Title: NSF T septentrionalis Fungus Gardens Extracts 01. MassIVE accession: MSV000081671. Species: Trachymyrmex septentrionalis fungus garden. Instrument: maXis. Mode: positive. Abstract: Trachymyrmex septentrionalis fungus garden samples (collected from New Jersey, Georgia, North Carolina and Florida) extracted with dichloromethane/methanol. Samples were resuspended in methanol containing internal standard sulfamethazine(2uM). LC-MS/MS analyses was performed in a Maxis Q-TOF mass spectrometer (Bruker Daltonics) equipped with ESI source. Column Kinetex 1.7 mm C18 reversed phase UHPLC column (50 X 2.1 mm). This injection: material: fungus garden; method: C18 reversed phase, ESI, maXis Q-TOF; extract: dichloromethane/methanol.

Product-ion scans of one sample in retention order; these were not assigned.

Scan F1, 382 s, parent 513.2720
BEGIN PEAKS
513.2792;173
500.2766;124
499.7867;71
499.2725;212
490.2761;66
484.2601;127
483.7553;189
478.2713;122
477.7571;63
477.2593;438
476.2529;999
475.7603;83
473.2571;93
463.2538;62
448.2557;66
444.9203;63
425.2530;67
424.1841;132
415.5002;50
405.2028;64
394.1723;89
379.1460;63
374.1225;48
363.2086;51
362.2101;48
353.1903;82
351.1744;51
334.7281;55
315.6721;66
302.9613;57
283.1233;50
272.1269;63
244.1680;57
218.1537;64
211.1497;49
199.1520;118
END PEAKS

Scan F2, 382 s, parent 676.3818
BEGIN PEAKS
673.9021;145
646.3545;90
645.3571;180
644.3518;100
627.3596;108
626.3419;105
612.3310;143
610.4592;97
595.3176;98
588.3167;177
587.3181;738
586.3166;999
584.3191;150
570.3113;93
568.3089;636
556.3143;156
553.3073;98
544.3013;94
537.3068;96
536.2843;181
524.2864;101
519.2843;152
518.2766;160
512.2836;155
510.6824;88
484.2450;105
466.2362;264
449.2253;92
448.2209;145
378.1303;106
357.1817;91
345.9362;87
311.2063;103
278.1111;103
223.1776;94
184.0733;296
END PEAKS

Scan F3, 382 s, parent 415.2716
BEGIN PEAKS
413.3481;105
413.1627;47
404.2122;98
401.1537;55
395.8334;57
392.2587;95
383.1017;54
380.2233;43
378.7330;79
363.1198;70
362.2546;90
358.9029;48
357.1418;87
355.3067;55
354.1880;58
349.1674;80
317.1237;113
316.9471;64
313.2556;80
301.1287;77
289.1826;60
289.0449;47
283.1746;56
283.0033;63
282.2091;67
273.2188;66
270.2035;65
265.0315;48
261.1410;77
257.0407;92
241.0441;76
228.1798;85
225.1296;63
185.0760;132
184.0724;999
175.1172;72
END PEAKS

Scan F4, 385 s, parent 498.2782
BEGIN PEAKS
496.3380;229
495.0000;201
481.3706;197
477.2781;185
476.2551;999
467.3118;173
463.2446;254
462.2337;449
432.1885;171
431.2396;189
428.2158;166
418.2180;305
364.9982;169
357.2505;175
354.2057;203
329.1461;171
319.1849;173
315.2769;166
314.2778;227
313.2705;493
268.1491;453
267.1484;197
265.0660;221
239.2411;246
236.1483;658
233.1095;181
230.1546;307
215.1430;189
202.0863;171
202.0442;162
200.1253;166
193.1160;181
187.1493;173
186.0807;187
184.0708;674
178.0842;378
END PEAKS

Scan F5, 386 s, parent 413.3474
BEGIN PEAKS
413.3502;999
411.1975;87
411.1623;164
405.2775;113
396.3235;187
394.6526;71
394.3065;82
393.3041;105
357.2510;109
356.2995;122
355.3045;243
354.3005;570
353.2732;106
351.1405;124
350.2401;108
348.1459;96
344.7803;110
332.2138;91
324.2301;103
318.1047;75
310.3073;140
305.1960;158
300.1374;127
295.2021;122
287.1949;228
269.1315;118
259.1519;124
256.2648;136
250.2102;122
249.0800;88
236.1476;74
224.1555;116
216.0960;93
197.1374;121
184.0714;250
175.1220;396
END PEAKS

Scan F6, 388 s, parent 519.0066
BEGIN PEAKS
517.2687;651
516.2663;845
507.4944;409
503.1908;365
478.2306;334
456.2865;282
454.2931;647
453.9668;374
441.0671;480
439.2584;286
436.1506;308
433.9442;273
433.4803;981
424.4718;489
417.1227;343
415.2028;638
406.2513;902
400.2163;387
392.2545;383
390.1440;295
371.8334;269
364.8868;405
361.1400;290
344.1854;312
325.0807;264
308.6653;414
262.1651;387
228.1604;370
228.1030;383
225.1235;343
205.1560;326
184.0737;999
END PEAKS

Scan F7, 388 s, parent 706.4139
BEGIN PEAKS
671.3840;154
670.3943;570
655.3020;166
623.6379;159
594.5519;143
498.3848;239
474.3924;152
474.2484;140
439.2238;155
435.7027;154
401.2332;137
394.3114;307
393.3129;656
392.6938;137
358.0547;164
353.2779;154
338.1620;138
321.1511;172
296.0952;140
279.1407;152
279.0905;145
278.0900;524
269.1939;239
262.0802;150
260.0771;999
259.1987;154
252.1766;174
251.1718;263
242.0659;225
232.0824;196
215.1764;157
215.1417;142
214.0804;167
195.1142;341
184.0748;212
184.0530;140
END PEAKS

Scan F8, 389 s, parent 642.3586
BEGIN PEAKS
640.3770;113
639.2835;109
611.5973;107
610.1682;100
561.0112;74
559.3309;165
558.3424;169
558.3137;103
541.3076;180
540.3031;89
539.2891;77
535.8167;127
496.3447;84
487.2165;120
481.1800;74
480.4935;75
462.3161;88
425.1899;85
417.7517;88
393.9581;88
367.2330;78
341.2938;87
340.2987;253
339.2860;999
337.1489;76
335.1853;113
303.0607;85
297.1730;82
294.0559;80
265.0763;96
261.1299;112
250.0431;106
221.0493;77
220.0332;75
193.1213;107
188.0904;240
END PEAKS

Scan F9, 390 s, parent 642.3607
BEGIN PEAKS
640.3279;103
639.4169;103
624.4341;106
558.3209;103
541.3145;102
540.3196;96
524.2237;98
520.6542;146
513.7844;122
482.0851;100
467.0871;120
461.3284;102
458.2538;95
454.1262;113
453.7203;117
448.2768;102
445.2512;157
429.3015;142
428.3363;121
405.2451;103
402.8261;173
401.0528;103
369.2603;199
340.2857;216
339.2926;999
337.3032;115
322.1271;106
320.1145;117
294.0708;306
288.1381;155
275.2299;136
262.0826;142
222.0673;125
220.0365;180
210.0925;136
184.0754;100
END PEAKS

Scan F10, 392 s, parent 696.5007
BEGIN PEAKS
696.5024;108
681.5063;108
681.4146;136
679.4875;229
678.4937;999
665.2947;158
661.4818;274
660.4826;310
639.3229;125
548.8008;104
543.2915;104
497.3528;100
496.3678;277
476.2577;133
475.3003;164
468.8668;116
460.0178;179
419.2807;219
419.1662;141
418.2809;266
413.1034;116
406.2670;130
401.2613;121
400.2630;158
390.2842;130
387.7623;134
382.2565;101
379.2418;198
339.2576;133
337.2629;108
335.1277;147
309.8364;150
287.1479;112
260.1168;130
225.1662;122
184.0703;111
END PEAKS

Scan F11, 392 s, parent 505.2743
BEGIN PEAKS
505.2748;999
488.3473;50
478.2698;40
477.2550;121
476.2546;171
475.2560;61
474.7405;37
462.5022;32
461.7608;69
454.7434;40
449.3905;43
449.1756;35
434.2216;32
430.3395;31
425.1902;34
415.2198;33
415.1470;37
403.1937;33
394.2176;39
384.9332;31
382.1940;46
373.1471;38
364.9055;32
354.0027;34
339.1404;32
338.2154;35
331.9589;42
318.1299;42
304.1237;46
297.1828;32
293.2119;35
292.9668;35
248.1399;39
219.1471;39
199.1541;32
184.0748;46
END PEAKS

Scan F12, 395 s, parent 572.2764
BEGIN PEAKS
572.2708;999
539.2722;70
538.3364;90
531.5016;94
517.0754;60
513.3052;80
513.2440;181
506.3632;72
488.2584;58
461.1621;65
451.2386;72
444.7091;70
436.3104;88
412.9866;85
403.2113;85
400.1583;77
392.2903;75
387.2444;73
386.1945;70
383.2362;117
362.1327;96
358.7413;110
353.1786;131
340.8744;85
339.1841;69
337.1125;138
334.0276;64
311.2601;63
306.2436;87
288.9895;100
269.2090;65
249.1264;83
221.0958;59
221.0239;75
210.1404;58
201.1263;112
END PEAKS
